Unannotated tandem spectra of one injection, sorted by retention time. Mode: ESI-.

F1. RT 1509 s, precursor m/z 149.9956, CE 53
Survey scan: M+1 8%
(53.7643 39), (59.1247 41), (69.5145 42), (77.4325 42), (85.2589 41), (90.7013 44), (121.0626 55), (146.0407 46), (149.9951 100)

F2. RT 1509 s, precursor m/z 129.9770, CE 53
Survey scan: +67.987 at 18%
(61.9883 100)

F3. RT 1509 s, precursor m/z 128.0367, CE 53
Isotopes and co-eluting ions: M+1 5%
(56.4274 8), (59.7490 9), (67.9338 9), (90.4282 13), (91.9905 9), (111.3876 9), (120.3527 9), (128.0368 100)

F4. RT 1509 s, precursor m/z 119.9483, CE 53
(61.9884 100), (64.0622 3), (82.0624 3), (88.8855 3), (91.9883 4), (91.9934 5), (92.8726 4)

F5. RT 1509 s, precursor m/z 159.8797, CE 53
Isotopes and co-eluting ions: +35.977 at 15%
(61.9884 100), (140.8861 9), (141.8695 62), (159.8795 57)

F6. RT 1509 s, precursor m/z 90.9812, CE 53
(51.7094 70), (56.4527 100)

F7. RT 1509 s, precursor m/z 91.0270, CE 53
(53.3202 98), (65.4996 94), (68.0849 100), (68.4487 96)

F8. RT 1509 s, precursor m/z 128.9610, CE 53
(65.4116 11), (65.8692 9), (72.5740 10), (84.9436 100), (91.9908 11)

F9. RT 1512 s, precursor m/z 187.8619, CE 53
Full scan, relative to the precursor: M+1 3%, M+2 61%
(61.9883 100), (141.8694 66), (159.8799 41), (187.8620 6)

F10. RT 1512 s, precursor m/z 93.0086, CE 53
(65.0145 68), (69.1045 50), (93.0105 100)

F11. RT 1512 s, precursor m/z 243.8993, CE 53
(61.9884 100), (89.9265 4), (197.9072 3), (243.8999 3)

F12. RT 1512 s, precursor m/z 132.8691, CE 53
(59.0730 5), (68.9959 39), (91.9905 12), (112.9867 12), (132.8692 100)

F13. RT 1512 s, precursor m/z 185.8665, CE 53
(57.9575 7), (61.9883 100), (91.9933 13), (113.9538 7), (139.8744 59), (157.8846 39)

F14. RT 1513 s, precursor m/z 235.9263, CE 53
(61.9884 100), (91.9901 21), (135.9501 11), (140.0628 12), (162.9193 11), (187.9504 12)

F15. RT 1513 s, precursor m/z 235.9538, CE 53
(61.9883 100), (72.9332 7), (91.9928 13), (128.0616 8)

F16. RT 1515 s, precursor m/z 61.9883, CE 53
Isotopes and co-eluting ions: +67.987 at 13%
(61.9883 100)

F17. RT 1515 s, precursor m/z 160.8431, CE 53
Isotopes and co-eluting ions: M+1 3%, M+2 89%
(67.1405 4), (67.3972 5), (70.9681 5), (72.1385 6), (73.1317 5), (73.5280 5), (104.5945 5), (107.5909 6), (137.7730 7), (160.8433 100)

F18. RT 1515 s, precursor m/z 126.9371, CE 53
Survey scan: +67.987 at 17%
(82.9466 100), (83.4965 7), (90.3995 6), (91.9934 10), (105.3053 7)

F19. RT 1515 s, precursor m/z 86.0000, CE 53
(51.3731 23), (54.8112 22), (58.2970 21), (65.5145 19), (66.4824 27), (66.9410 21), (86.0001 100)

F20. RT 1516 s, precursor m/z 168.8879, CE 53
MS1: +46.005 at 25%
(50.0739 25), (52.9499 23), (55.9531 22), (61.9883 100), (122.8959 82), (123.0173 26)

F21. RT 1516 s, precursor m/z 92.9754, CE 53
(64.0068 83), (65.0147 100)

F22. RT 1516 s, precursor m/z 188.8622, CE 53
(61.9883 100), (69.9550 8), (76.9616 7), (91.9897 10), (91.9946 8), (124.8929 27), (141.8698 9), (142.8703 21), (160.8813 13)

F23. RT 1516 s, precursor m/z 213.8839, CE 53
(61.9883 100), (74.0536 7), (91.9905 10), (100.9657 7), (103.9213 38), (121.0088 7), (121.8986 10)

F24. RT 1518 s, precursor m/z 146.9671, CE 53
(61.9883 100)

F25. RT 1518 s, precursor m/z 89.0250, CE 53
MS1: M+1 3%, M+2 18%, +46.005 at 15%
(50.0778 2), (55.6514 3), (60.5411 3), (89.0251 100)

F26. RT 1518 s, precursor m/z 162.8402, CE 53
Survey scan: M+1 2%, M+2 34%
(61.9883 30), (91.9929 5), (93.0306 4), (138.1302 5), (162.8405 100)

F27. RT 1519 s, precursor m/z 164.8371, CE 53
(53.2525 11), (54.1212 9), (63.6904 11), (71.3078 11), (78.9592 26), (135.9648 12), (140.2650 12), (161.5780 13), (164.8374 100)

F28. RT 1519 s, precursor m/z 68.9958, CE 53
(55.3344 100), (59.4868 100), (59.5845 98), (62.9451 96)

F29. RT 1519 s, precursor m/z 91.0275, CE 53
(52.1829 72), (52.9509 75), (53.8774 81), (54.2475 83), (57.4440 83), (76.1153 100), (82.2030 87)

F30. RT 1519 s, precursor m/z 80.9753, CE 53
(61.1965 79), (73.5303 100)

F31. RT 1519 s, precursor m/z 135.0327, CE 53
(65.0145 49), (89.0250 21), (91.9908 22), (92.0260 100), (124.0620 20), (135.0323 78)

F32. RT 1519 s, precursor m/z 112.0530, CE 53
(52.2581 23), (62.5341 23), (68.4901 23), (68.9958 33), (71.4679 27), (76.6876 24), (85.7210 27), (90.3327 25), (112.0533 100)

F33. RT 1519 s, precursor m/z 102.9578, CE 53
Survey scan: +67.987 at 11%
(52.4405 73), (56.3582 63), (60.1425 80), (60.2007 68), (61.9883 66), (71.8745 75), (73.3223 100)

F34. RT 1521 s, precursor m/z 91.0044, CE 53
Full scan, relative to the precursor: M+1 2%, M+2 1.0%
(50.6985 71), (53.0831 88), (54.4869 62), (60.1037 71), (69.6356 85), (86.7032 100)

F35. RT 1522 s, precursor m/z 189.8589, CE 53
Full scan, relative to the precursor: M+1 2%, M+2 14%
(61.9883 100), (143.8665 60), (161.8770 42), (189.8592 6)

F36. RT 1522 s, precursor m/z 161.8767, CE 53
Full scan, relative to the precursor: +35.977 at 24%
(51.3917 12), (61.9883 20), (90.3914 14), (143.8662 100), (161.8773 42)

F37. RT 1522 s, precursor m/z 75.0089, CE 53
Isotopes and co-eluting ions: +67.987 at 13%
(51.6129 10), (58.7445 10), (60.5513 11), (69.1951 11), (75.0090 100)

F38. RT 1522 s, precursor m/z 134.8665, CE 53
(65.0146 26), (90.9933 9), (92.0263 61), (115.9705 9), (134.8668 100)

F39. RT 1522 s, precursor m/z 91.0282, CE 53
(54.1949 85), (65.9288 89), (75.2718 100), (76.8584 84), (79.2862 82), (83.6275 94)

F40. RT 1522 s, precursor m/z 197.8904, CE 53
(61.9883 100), (64.9985 4), (68.9960 4), (85.9577 4), (91.9919 7), (145.9389 4), (170.0761 4), (181.8852 4), (183.1132 4)

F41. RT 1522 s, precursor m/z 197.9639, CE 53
(61.9883 100), (68.9957 6), (91.9915 5), (167.1422 3), (193.1720 3)

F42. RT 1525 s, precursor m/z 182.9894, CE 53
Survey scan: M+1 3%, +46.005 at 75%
(68.9959 100), (112.9871 25)

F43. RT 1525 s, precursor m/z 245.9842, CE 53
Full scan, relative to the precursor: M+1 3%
(61.9883 100)

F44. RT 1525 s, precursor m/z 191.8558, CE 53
(61.9883 100), (62.0556 3), (63.0562 4), (145.8636 38), (163.8744 31)

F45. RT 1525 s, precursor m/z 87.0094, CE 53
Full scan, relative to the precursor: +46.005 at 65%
(52.3236 59), (60.3146 51), (69.4006 64), (79.0127 59), (87.0096 100)

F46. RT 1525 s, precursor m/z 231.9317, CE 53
(61.9883 100), (91.9917 7), (99.9275 13), (116.0378 7), (216.0237 7)

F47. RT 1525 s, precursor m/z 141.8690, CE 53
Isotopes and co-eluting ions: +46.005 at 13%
(57.6164 93), (57.8962 82), (58.6433 86), (59.8444 87), (67.3559 78), (104.4451 100)

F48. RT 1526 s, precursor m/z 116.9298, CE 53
(54.0846 27), (59.0667 29), (67.0773 24), (73.0297 100), (84.0451 30), (91.9880 26), (99.9270 95), (116.9297 39)

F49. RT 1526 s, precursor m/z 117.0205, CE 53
(54.9484 26), (73.0298 100), (91.9892 36), (99.9267 75), (117.0212 46)

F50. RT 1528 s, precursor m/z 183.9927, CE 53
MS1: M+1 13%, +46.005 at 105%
(68.9958 100), (69.9992 56), (78.1059 4), (91.9890 8), (91.9937 6), (102.9446 5), (112.9870 7), (113.9902 18)

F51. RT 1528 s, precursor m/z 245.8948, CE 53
(61.9883 100)

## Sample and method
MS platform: Thermo Q Exactive Orbitrap
Preparation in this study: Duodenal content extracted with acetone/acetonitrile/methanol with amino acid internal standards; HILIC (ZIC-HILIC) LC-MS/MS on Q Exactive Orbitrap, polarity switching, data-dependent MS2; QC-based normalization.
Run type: pooled QC
Sample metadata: sample source: Quality Control; treatment group: Quality Control; chromatography: HILIC; Merck SeQuant ZIC-HILIC (150 x 2.1 mm, 5 µm); material: Duodenum
Dataset: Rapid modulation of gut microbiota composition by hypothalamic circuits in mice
